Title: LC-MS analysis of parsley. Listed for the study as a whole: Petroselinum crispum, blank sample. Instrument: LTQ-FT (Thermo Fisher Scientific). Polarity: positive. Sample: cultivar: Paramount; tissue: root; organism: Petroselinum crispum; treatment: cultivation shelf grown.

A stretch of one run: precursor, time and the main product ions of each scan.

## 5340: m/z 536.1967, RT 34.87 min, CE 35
518.206 1.00
500.278 0.70
407.237 0.48
359.221 0.45
374.246 0.37
517.387 0.33
357.042 0.32
163.130 0.31
308.076 0.29
269.271 0.28

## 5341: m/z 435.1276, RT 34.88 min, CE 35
417.155 1.00
416.318 0.55
273.172 0.35
399.282 0.20
316.185 0.17
398.358 0.16
389.314 0.14
296.935 0.12
315.313 0.10
249.072 0.10

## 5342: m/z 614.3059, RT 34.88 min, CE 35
596.500 1.00
595.507 0.64
452.141 0.52
532.720 0.38
404.775 0.36
577.415 0.35
581.797 0.32
521.664 0.31
434.439 0.30
448.304 0.29

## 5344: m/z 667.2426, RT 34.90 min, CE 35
635.961 1.00
649.009 0.53
592.141 0.46
581.324 0.43
359.179 0.42
649.646 0.38
581.986 0.35
593.168 0.26
561.291 0.26
508.813 0.25

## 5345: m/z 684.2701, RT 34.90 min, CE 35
666.296 1.00
636.226 0.81
342.836 0.18
648.245 0.12
504.552 0.09
665.178 0.08

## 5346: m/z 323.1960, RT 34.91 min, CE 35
248.209 1.00
234.120 0.75
177.000 0.65
173.173 0.31
306.254 0.28
147.049 0.26
130.099 0.25
184.989 0.23
203.021 0.16
305.140 0.12

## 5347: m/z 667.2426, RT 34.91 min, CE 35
636.438 1.00
640.644 0.88
539.308 0.83
632.291 0.53
535.442 0.50
638.358 0.42
650.183 0.42
649.315 0.37
624.398 0.36
644.150 0.29

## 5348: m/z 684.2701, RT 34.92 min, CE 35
637.249 1.00
666.322 0.97
667.223 0.87
636.168 0.52
668.158 0.18
509.196 0.15
504.333 0.12
343.726 0.10
430.193 0.09
648.468 0.08

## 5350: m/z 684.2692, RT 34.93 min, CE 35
636.120 1.00
666.087 0.96
666.985 0.77
343.081 0.51
504.932 0.22
504.281 0.14
342.305 0.14
648.112 0.13
486.877 0.10
429.185 0.05

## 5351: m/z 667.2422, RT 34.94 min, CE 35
650.387 1.00
518.617 0.52
636.170 0.42
531.799 0.32
521.326 0.28
637.226 0.26
535.538 0.25
360.380 0.23
566.942 0.23
624.194 0.23

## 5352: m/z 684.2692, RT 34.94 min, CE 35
666.985 1.00
666.270 0.91
342.914 0.41
636.245 0.36
637.178 0.36
504.477 0.27
649.311 0.14
509.410 0.09
609.472 0.08
523.006 0.08

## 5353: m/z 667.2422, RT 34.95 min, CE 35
635.997 1.00
339.800 0.55
651.058 0.50
569.971 0.38
510.010 0.37
554.422 0.33
519.561 0.27
587.031 0.27
356.132 0.26
458.665 0.25

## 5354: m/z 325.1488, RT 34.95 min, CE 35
268.147 1.00
269.149 0.23
307.009 0.17
249.243 0.06

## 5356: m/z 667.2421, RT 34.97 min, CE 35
651.305 1.00
579.972 0.42
637.366 0.32
636.504 0.29
660.871 0.28
633.287 0.26
540.402 0.25
359.014 0.23
284.357 0.21
549.617 0.20

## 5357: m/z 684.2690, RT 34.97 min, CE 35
667.919 1.00
472.287 0.47
668.829 0.44
638.205 0.41
637.465 0.39
343.118 0.24
485.041 0.22
524.225 0.21
284.276 0.21
344.297 0.19

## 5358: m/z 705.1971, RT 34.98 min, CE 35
543.295 1.00
261.035 0.23
423.281 0.19
607.396 0.17
687.432 0.13
381.201 0.12
686.517 0.10
660.474 0.09
525.361 0.06
363.178 0.06

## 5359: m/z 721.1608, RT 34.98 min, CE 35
559.157 1.00
379.073 0.30
397.237 0.13
541.201 0.09
277.107 0.08
439.139 0.06

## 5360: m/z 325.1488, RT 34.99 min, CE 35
268.170 1.00
269.193 0.20
307.005 0.16
249.168 0.05

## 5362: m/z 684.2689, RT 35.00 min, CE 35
668.095 1.00
284.343 0.45
472.186 0.28
343.080 0.20
671.535 0.19
638.150 0.17
589.504 0.16
566.680 0.12
524.278 0.11
443.204 0.11

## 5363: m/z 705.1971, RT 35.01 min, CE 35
543.276 1.00
261.109 0.19
381.217 0.13
660.568 0.07
423.333 0.07
686.257 0.06
201.134 0.05

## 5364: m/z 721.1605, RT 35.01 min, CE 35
559.211 1.00
379.178 0.33
397.180 0.17
277.073 0.15
558.591 0.14
541.311 0.08
361.104 0.05
439.129 0.04

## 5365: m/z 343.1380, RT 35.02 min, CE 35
139.020 1.00
181.116 0.47
162.887 0.44
163.937 0.17
153.123 0.15
223.065 0.12
315.335 0.12
243.283 0.11
297.036 0.10
255.103 0.09

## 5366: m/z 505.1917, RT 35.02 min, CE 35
487.237 1.00
343.265 0.45
373.274 0.34
495.847 0.34
325.167 0.34
388.780 0.27
407.063 0.25
423.659 0.24
488.243 0.22
405.459 0.21

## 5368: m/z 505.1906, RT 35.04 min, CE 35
487.195 1.00
440.115 0.69
343.151 0.52
324.867 0.49
495.832 0.44
438.388 0.40
486.554 0.36
373.237 0.35
423.768 0.31
376.269 0.29

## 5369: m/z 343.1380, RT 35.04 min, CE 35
139.030 1.00
180.939 0.33
162.950 0.28
243.236 0.25
314.346 0.19
164.048 0.15
334.050 0.12
153.177 0.12
283.260 0.10
315.258 0.10

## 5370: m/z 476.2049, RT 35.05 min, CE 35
458.301 1.00
347.205 0.30
329.227 0.30
308.065 0.23
179.023 0.09

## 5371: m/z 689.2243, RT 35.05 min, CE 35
527.320 1.00
365.258 0.09
509.339 0.08
528.297 0.05

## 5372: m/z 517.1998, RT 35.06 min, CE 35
473.282 1.00
472.337 0.67
444.342 0.42
443.289 0.36
310.201 0.15
311.229 0.15
293.275 0.14
456.332 0.13
292.237 0.12
387.275 0.09

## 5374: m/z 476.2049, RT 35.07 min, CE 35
458.321 1.00
347.141 0.30
308.166 0.29
329.232 0.28
179.107 0.09

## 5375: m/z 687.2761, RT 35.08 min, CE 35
527.293 1.00
365.209 0.11
509.347 0.08
528.393 0.05

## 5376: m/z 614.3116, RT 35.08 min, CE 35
596.485 1.00
595.318 0.44
452.163 0.30
577.478 0.27
597.620 0.21
570.551 0.20
569.639 0.18
499.173 0.14
578.355 0.13
527.477 0.13

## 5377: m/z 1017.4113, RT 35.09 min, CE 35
705.452 1.00
724.544 0.60
642.862 0.53
698.191 0.50
725.496 0.42
982.807 0.37
903.765 0.35
954.219 0.33
963.793 0.27
989.166 0.24

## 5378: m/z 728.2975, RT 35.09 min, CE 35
691.289 1.00
557.410 0.90
639.513 0.89
641.634 0.66
514.880 0.66
565.882 0.59
637.368 0.55
295.366 0.53
327.062 0.51
598.894 0.51

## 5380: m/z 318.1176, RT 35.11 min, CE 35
139.010 1.00
300.118 0.84
300.905 0.43
186.996 0.12
308.952 0.10
256.096 0.09
180.011 0.08
272.012 0.07
274.282 0.07
296.896 0.07

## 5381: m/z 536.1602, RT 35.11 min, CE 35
387.000 1.00
350.727 0.27
386.381 0.27
369.044 0.22
345.057 0.18
380.858 0.15
363.010 0.15
374.075 0.14
518.177 0.13
248.813 0.11

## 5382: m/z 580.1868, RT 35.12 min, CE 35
369.083 1.00
333.078 0.96
351.100 0.51
229.079 0.41
407.102 0.36
389.143 0.36
247.051 0.23
230.919 0.22
248.900 0.22
425.004 0.20

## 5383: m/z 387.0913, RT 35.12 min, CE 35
343.215 1.00
369.254 0.34
351.142 0.12
301.297 0.09
311.132 0.06
377.904 0.06
231.011 0.05
249.024 0.05

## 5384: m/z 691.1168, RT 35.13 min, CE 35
528.304 1.00
527.244 0.37
529.387 0.30
366.253 0.08
510.285 0.05

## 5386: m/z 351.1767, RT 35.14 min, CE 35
266.093 1.00
248.178 0.23
333.214 0.09
332.262 0.05
234.130 0.05

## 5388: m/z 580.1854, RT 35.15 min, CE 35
369.016 1.00
333.121 0.84
351.041 0.46
389.136 0.42
407.168 0.34
424.921 0.25
229.064 0.24
247.146 0.22
231.137 0.16
404.229 0.12

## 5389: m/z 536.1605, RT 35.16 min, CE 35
386.946 1.00
386.335 0.60
345.098 0.30
350.819 0.22
308.193 0.19
357.085 0.17
230.940 0.14
407.166 0.14
518.265 0.13
374.289 0.10

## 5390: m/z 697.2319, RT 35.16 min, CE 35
679.261 1.00
678.158 0.67
535.181 0.35
449.207 0.34
669.465 0.33
608.013 0.31
653.358 0.22
677.116 0.21
575.699 0.19
601.253 0.19

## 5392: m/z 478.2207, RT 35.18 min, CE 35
349.117 1.00
178.973 0.40
308.204 0.28
403.212 0.18
460.269 0.15
161.907 0.11
331.208 0.08
316.295 0.08
459.232 0.07
171.150 0.06

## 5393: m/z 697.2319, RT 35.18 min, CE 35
660.461 1.00
678.822 0.75
491.783 0.49
652.054 0.34
534.250 0.30
679.756 0.27
328.171 0.27
418.507 0.27
651.193 0.26
576.337 0.23

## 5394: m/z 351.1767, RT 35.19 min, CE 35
266.093 1.00
248.156 0.25
333.234 0.12
332.225 0.11
234.191 0.06

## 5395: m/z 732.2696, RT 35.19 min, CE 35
429.303 1.00
481.221 0.89
696.584 0.79
311.190 0.79
600.291 0.77
720.481 0.69
554.713 0.63
372.360 0.62
553.230 0.52
713.540 0.52

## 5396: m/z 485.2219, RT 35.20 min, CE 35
467.391 1.00
466.709 0.83
476.454 0.43
338.851 0.30
308.769 0.30
146.946 0.23
323.203 0.23
353.282 0.22
336.250 0.19
420.115 0.19

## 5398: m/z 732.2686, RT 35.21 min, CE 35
696.618 1.00
323.192 0.77
714.718 0.76
433.232 0.74
705.578 0.58
624.281 0.55
663.116 0.49
649.247 0.49
615.053 0.47
704.236 0.45

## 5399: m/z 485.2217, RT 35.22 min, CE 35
467.256 1.00
339.060 0.49
466.213 0.34
476.191 0.34
308.726 0.28
465.557 0.26
474.223 0.25
468.319 0.24
305.090 0.23
321.188 0.21

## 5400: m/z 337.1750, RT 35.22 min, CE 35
319.128 1.00
234.117 0.93
125.060 0.64
143.106 0.46
177.075 0.44
169.107 0.39
126.115 0.31
320.278 0.11

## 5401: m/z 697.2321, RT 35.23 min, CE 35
665.411 1.00
680.036 0.73
681.619 0.32
634.184 0.30
536.673 0.30
569.366 0.29
649.100 0.28
583.733 0.27
650.251 0.20
450.287 0.19

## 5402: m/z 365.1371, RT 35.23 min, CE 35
235.091 1.00
347.266 0.45
346.259 0.18
230.191 0.09
305.227 0.07
229.253 0.04

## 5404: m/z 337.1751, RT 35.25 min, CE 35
319.192 1.00
234.127 0.90
125.054 0.58
177.020 0.48
143.068 0.43
169.044 0.42
126.021 0.33
320.215 0.11
161.054 0.10
248.301 0.07

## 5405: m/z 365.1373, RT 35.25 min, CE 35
235.062 1.00
347.335 0.44
346.421 0.24
230.151 0.10

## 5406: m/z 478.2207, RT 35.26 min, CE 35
349.187 1.00
350.304 0.48
178.972 0.43
308.144 0.31
403.312 0.13
404.297 0.12
309.188 0.12
162.043 0.11
180.076 0.10
461.278 0.10

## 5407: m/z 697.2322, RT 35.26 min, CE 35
679.908 1.00
630.587 0.49
649.769 0.47
616.457 0.36
578.890 0.34
677.825 0.32
592.839 0.27
678.993 0.26
686.599 0.24
466.396 0.21

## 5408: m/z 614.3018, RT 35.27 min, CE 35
569.486 1.00
384.112 0.92
596.326 0.77
605.583 0.56
549.956 0.55
570.339 0.54
593.516 0.51
528.305 0.50
502.787 0.44
500.934 0.34

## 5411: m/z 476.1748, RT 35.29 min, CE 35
458.244 1.00
347.233 0.41
308.111 0.40
329.192 0.30
179.038 0.17
279.107 0.12
164.976 0.07
326.922 0.05
147.044 0.05
161.998 0.04

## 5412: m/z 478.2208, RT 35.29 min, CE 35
349.160 1.00
350.188 0.44
178.957 0.35
308.148 0.28
403.162 0.14
461.337 0.10
404.326 0.10
460.323 0.10
309.235 0.10
162.040 0.09

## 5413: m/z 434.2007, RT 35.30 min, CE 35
416.304 1.00
399.166 0.86
255.131 0.36
415.363 0.33
398.391 0.31
272.165 0.26
237.153 0.24
389.379 0.13
388.225 0.13
424.721 0.11

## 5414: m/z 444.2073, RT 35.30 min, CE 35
339.084 1.00
321.075 0.87
426.453 0.36
338.421 0.35
320.369 0.18
162.848 0.10
315.059 0.08
425.414 0.07
303.006 0.07
144.919 0.07

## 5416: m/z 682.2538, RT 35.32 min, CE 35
664.711 1.00
341.040 0.56
670.755 0.25
486.347 0.22
663.687 0.19
325.112 0.19
665.538 0.18
646.258 0.17
322.996 0.16
553.438 0.14

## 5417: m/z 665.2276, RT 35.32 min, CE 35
646.589 1.00
653.585 0.78
647.303 0.50
503.235 0.48
591.518 0.45
502.442 0.41
532.959 0.38
648.172 0.36
486.126 0.32
295.148 0.29

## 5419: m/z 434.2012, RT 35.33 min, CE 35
399.050 1.00
416.317 0.63
255.091 0.46
415.302 0.33
236.993 0.27
398.303 0.24
272.170 0.17
271.099 0.14
388.444 0.11
305.256 0.10

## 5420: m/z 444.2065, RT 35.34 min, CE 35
338.944 1.00
320.792 0.79
426.323 0.23
162.988 0.15
315.166 0.06
144.972 0.06
425.357 0.06
427.215 0.05
250.766 0.04

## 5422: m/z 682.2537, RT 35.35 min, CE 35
340.835 1.00
664.870 0.75
663.906 0.44
666.341 0.26
502.457 0.22
503.111 0.16
501.545 0.12
487.039 0.10
326.786 0.10
323.043 0.09

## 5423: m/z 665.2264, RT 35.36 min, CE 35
647.352 1.00
646.317 0.55
443.082 0.39
575.456 0.29
416.208 0.24
322.080 0.24
643.799 0.23
420.367 0.23
510.539 0.23
486.872 0.21

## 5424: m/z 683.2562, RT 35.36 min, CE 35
521.296 1.00
340.916 0.70
665.337 0.54
664.542 0.37
342.010 0.23
502.808 0.18
441.336 0.15
610.238 0.14
507.444 0.11
484.573 0.11

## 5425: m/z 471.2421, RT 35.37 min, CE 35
453.308 1.00
379.145 0.75
309.255 0.50
435.137 0.25
338.994 0.24
427.185 0.22
410.399 0.16
176.944 0.15
423.392 0.13
461.661 0.13

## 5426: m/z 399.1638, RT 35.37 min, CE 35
237.060 1.00
163.088 0.71
131.035 0.21
218.998 0.14
201.121 0.10
381.236 0.08
161.101 0.04

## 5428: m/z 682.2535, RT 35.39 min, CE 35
521.337 1.00
340.849 0.55
665.598 0.46
639.403 0.28
502.781 0.25
342.211 0.20
592.706 0.20
664.675 0.19
651.779 0.17
674.449 0.17

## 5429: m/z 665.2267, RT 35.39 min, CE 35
648.363 1.00
622.332 0.74
393.381 0.65
616.764 0.59
503.492 0.57
341.138 0.56
537.486 0.51
192.908 0.50
594.413 0.50
535.282 0.45

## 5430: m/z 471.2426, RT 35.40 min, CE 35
453.154 1.00
379.142 0.58
427.335 0.36
435.226 0.33
409.262 0.28
309.201 0.20
410.103 0.18
454.183 0.16
433.414 0.14
177.006 0.14

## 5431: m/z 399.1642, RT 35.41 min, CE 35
237.060 1.00
163.081 0.70
130.977 0.22
219.064 0.12
201.104 0.12
295.032 0.06
381.286 0.06
161.126 0.05
353.142 0.04

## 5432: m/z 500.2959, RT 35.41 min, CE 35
464.425 1.00
482.383 0.36

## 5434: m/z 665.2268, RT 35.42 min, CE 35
649.367 1.00
648.712 0.74
572.553 0.32
605.320 0.31
533.512 0.28
520.337 0.25
438.270 0.23
501.283 0.19
504.481 0.18
490.418 0.15

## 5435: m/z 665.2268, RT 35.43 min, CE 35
589.877 1.00
648.326 0.79
504.243 0.65
536.164 0.53
486.890 0.53
512.388 0.50
508.545 0.42
384.076 0.37
533.600 0.36
277.114 0.35

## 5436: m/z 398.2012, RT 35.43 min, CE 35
294.909 1.00
258.826 0.26
219.080 0.23
201.037 0.16
380.064 0.15
362.747 0.10
381.017 0.10
258.066 0.07
231.002 0.07
352.239 0.05

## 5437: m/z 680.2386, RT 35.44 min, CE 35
662.332 1.00
661.135 0.49
482.590 0.31
635.087 0.27
636.456 0.25
663.275 0.21
644.647 0.21
261.159 0.20
495.991 0.20
230.043 0.18

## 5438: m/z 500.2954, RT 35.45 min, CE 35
464.360 1.00
482.406 0.36

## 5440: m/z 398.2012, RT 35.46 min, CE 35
294.903 1.00
258.746 0.41
218.914 0.26
201.049 0.11
231.070 0.08
249.071 0.04
163.022 0.04

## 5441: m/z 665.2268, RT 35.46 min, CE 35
649.267 1.00
648.423 0.76
401.703 0.58
602.406 0.47
588.621 0.44
249.192 0.40
631.184 0.39
505.378 0.38
547.639 0.33
565.595 0.33

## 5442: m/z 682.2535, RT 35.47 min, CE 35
666.464 1.00
521.422 0.64
667.413 0.55
504.029 0.42
343.089 0.38
522.313 0.31
325.087 0.21
647.029 0.21
641.096 0.21
347.216 0.20

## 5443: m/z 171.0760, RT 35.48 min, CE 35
130.019 1.00
89.016 0.56
153.059 0.48
128.960 0.12
143.047 0.10
109.020 0.10
72.057 0.09
135.124 0.09
113.077 0.08
125.925 0.08

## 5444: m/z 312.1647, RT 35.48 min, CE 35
295.050 1.00
294.353 0.34
280.190 0.05
162.897 0.04

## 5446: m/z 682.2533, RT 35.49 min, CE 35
666.990 1.00
342.877 0.86
666.297 0.85
521.395 0.84
340.979 0.44
503.058 0.40
656.241 0.34
504.319 0.33
579.573 0.30
429.259 0.27

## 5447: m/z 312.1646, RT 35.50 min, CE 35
294.877 1.00
294.199 0.20
280.269 0.11
162.892 0.05

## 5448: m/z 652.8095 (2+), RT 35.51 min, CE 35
444.432 1.00
861.504 0.57
358.179 0.50
559.263 0.34
502.157 0.31
520.145 0.27
817.560 0.26
862.512 0.21
557.641 0.21
445.515 0.19

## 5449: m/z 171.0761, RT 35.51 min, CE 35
129.964 1.00
88.981 0.54
153.052 0.41
142.988 0.11
154.070 0.08
155.855 0.07
135.076 0.07
72.017 0.06
110.886 0.05
109.066 0.05

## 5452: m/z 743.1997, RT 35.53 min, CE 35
287.114 1.00
449.098 0.68
724.782 0.30
419.244 0.25
580.426 0.19
660.113 0.17
681.585 0.16
611.195 0.15
581.176 0.15
333.276 0.14

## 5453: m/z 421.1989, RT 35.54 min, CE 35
251.059 1.00
292.190 0.52
403.248 0.23
274.131 0.12
171.195 0.12
402.410 0.08
121.968 0.07
135.036 0.07
153.074 0.06

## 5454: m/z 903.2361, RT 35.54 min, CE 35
771.239 1.00
884.660 0.16
741.360 0.13
861.138 0.09
271.026 0.07
715.619 0.05
502.406 0.05
743.753 0.05
858.761 0.05
812.435 0.04

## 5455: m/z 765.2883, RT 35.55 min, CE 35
680.269 1.00
662.470 0.53
542.235 0.04

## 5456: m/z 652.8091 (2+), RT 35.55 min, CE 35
358.127 1.00
444.362 0.85
520.151 0.68
861.437 0.42
559.288 0.31
817.504 0.24
862.419 0.22
501.949 0.20
271.184 0.16
445.574 0.15

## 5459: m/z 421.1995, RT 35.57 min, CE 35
251.090 1.00
292.229 0.46
403.260 0.24
171.144 0.12
274.186 0.09
122.030 0.06
153.083 0.04
135.146 0.04

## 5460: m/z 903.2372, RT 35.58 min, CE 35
771.269 1.00
741.356 0.33
609.335 0.27
608.625 0.13
731.282 0.10
416.084 0.09
833.568 0.08
798.047 0.07
523.250 0.07
680.383 0.07

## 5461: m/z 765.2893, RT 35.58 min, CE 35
680.250 1.00
662.439 0.54
542.284 0.05

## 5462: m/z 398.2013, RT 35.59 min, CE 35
237.058 1.00
163.036 0.71
131.022 0.26
201.061 0.15
219.095 0.15
294.958 0.12
296.023 0.10
161.027 0.07
205.052 0.06

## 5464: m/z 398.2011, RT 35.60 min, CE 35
237.095 1.00
162.972 0.71
131.037 0.24
295.953 0.12
218.989 0.12
201.005 0.11
294.866 0.08
381.381 0.06
161.068 0.05

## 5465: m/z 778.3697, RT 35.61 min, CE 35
708.323 1.00
765.462 0.45
578.151 0.40
274.220 0.35
653.065 0.24
685.480 0.21
577.441 0.19
509.546 0.18
697.511 0.17
646.096 0.17
